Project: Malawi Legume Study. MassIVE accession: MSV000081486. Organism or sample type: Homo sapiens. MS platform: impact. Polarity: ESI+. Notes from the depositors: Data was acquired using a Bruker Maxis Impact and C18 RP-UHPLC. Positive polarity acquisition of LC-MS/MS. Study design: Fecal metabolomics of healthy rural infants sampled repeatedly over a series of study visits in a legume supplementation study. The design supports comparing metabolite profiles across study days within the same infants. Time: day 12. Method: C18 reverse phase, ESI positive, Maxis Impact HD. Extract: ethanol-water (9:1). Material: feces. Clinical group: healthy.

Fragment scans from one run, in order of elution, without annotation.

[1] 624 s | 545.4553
195.9727 (76)
251.1246 (51)
265.2672 (89)
273.1732 (48)
282.2909 (86)
286.2962 (74)
298.3445 (183)
399.0015 (94)
479.2614 (51)
502.9776 (86)
530.5186 (89)
542.3378 (51)
542.5793 (66)
545.4548 (999)

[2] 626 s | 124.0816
83.0594 (999)
84.0411 (383)
107.0596 (400)
108.0473 (366)
108.0689 (266)
117.8358 (749)

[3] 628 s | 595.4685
226.9504 (739)
235.9529 (246)
280.2767 (394)
287.0526 (211)
294.9368 (204)
299.1995 (387)
315.2245 (535)
316.2307 (352)
325.2137 (999)
328.2353 (232)
341.2491 (232)
362.9285 (570)
525.2075 (218)
526.9988 (218)

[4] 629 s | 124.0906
83.0596 (8)
124.0868 (999)

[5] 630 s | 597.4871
158.9629 (198)
226.9495 (333)
256.9646 (71)
283.1555 (69)
294.9295 (82)
325.2161 (211)
341.2867 (74)
362.9289 (225)
528.9736 (130)
533.4365 (85)
533.4536 (119)
555.0479 (90)
595.4693 (301)
597.4828 (999)

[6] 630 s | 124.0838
83.0592 (29)
124.0866 (999)
